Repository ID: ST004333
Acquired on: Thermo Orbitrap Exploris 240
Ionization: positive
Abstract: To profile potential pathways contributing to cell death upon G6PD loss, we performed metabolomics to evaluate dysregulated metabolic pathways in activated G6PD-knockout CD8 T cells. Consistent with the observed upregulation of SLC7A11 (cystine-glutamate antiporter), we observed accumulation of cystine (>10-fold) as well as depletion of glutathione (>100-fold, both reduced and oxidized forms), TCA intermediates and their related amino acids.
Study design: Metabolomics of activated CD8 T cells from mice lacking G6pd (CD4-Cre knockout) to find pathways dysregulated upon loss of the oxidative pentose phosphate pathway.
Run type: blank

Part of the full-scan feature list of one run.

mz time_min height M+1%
618.859 15.98 5.6e3 -
203.183 15.98 5.4e3 -
305.179 15.98 5.1e3 -
439.883 15.98 5.0e3 -
278.910 16.01 9.2e4 -
297.991 16.01 2.0e4 -
498.809 16.01 1.9e4 -
418.843 16.01 1.9e4 -
396.861 16.01 1.8e4 -
520.835 16.01 1.5e4 -
519.850 16.01 1.1e4 -
498.900 16.01 1.1e4 -
237.979 16.01 9.3e3 -
629.841 16.01 8.2e3 -
531.864 16.01 7.4e3 -
580.801 16.01 7.0e3 -
732.774 16.01 5.6e3 -
136.940 16.01 5.4e3 -
266.105 16.01 5.2e3 -
518.874 16.01 5.2e3 -
516.791 16.01 5.1e3 -
303.011 16.01 4.8e3 -
256.928 16.03 9.7e4 -
478.835 16.03 6.5e4 -
622.783 16.03 1.5e4 -
346.306 16.03 1.2e4 -
476.827 16.03 1.1e4 -
434.872 16.03 1.1e4 -
573.820 16.03 7.3e3 -
413.887 16.03 7.3e3 -
294.938 16.03 7.1e3 -
554.830 16.03 7.1e3 -
392.915 16.03 7.0e3 -
634.797 16.03 6.5e3 -
364.967 16.03 6.4e3 -
430.862 16.03 6.3e3 -
207.142 16.03 6.1e3 -
450.341 16.03 5.7e3 -
433.887 16.03 5.5e3 -
338.902 16.06 5.4e4 -
414.897 16.06 2.8e4 -
456.853 16.06 2.4e4 -
273.954 16.06 2.0e4 -
520.882 16.06 1.8e4 -
167.091 16.06 1.4e4 -
476.919 16.06 1.2e4 -
395.968 16.06 1.2e4 -
196.961 16.06 1.0e4 -
395.196 16.06 9.8e3 -
411.230 16.06 9.6e3 66
636.779 16.06 8.9e3 -
464.839 16.06 6.8e3 -
362.891 16.06 6.2e3 -
382.200 16.06 6.1e3 -
217.038 16.06 5.7e3 -
120.966 16.08 6.9e4 -
218.943 16.08 4.1e4 -
436.879 16.08 3.1e4 -
320.957 16.08 2.5e4 -
358.171 16.08 7.9e3 -
538.802 16.08 7.8e3 -
660.815 16.08 7.5e3 -
236.149 16.08 6.2e3 -
352.215 16.08 5.8e3 -
124.024 16.08 5.3e3 -
576.812 16.11 1.8e4 -
534.856 16.11 1.1e4 -
662.775 16.11 7.8e3 -
436.854 16.11 5.4e3 -
224.045 16.13 5.7e3 -
699.256 16.13 5.2e3 -
600.757 16.13 5.1e3 -
542.816 16.16 6.2e3 -
236.928 16.16 5.7e3 -
722.742 16.16 5.4e3 -
356.887 16.19 2.2e4 -
384.873 16.19 7.0e3 -
580.758 16.19 6.2e3 -
164.092 16.19 5.5e3 -
520.791 16.21 2.0e4 -
123.092 16.21 7.0e3 -
249.206 16.21 4.8e3 -
380.858 16.24 9.2e4 -
564.798 16.24 2.1e4 -
175.001 16.24 6.6e3 -
162.112 16.24 4.8e3 -
500.817 16.26 3.2e4 -
422.905 16.26 2.8e4 -
360.884 16.26 2.4e4 -
458.861 16.26 2.1e4 -
480.843 16.26 1.2e4 -
598.794 16.26 1.1e4 -
556.838 16.26 8.5e3 -
256.939 16.26 5.9e3 -
199.943 16.29 5.3e3 -
580.849 16.29 5.3e3 -
584.820 16.29 5.0e3 -
507.281 16.29 4.8e3 -
217.049 16.31 4.3e4 -
201.072 16.31 2.8e4 -
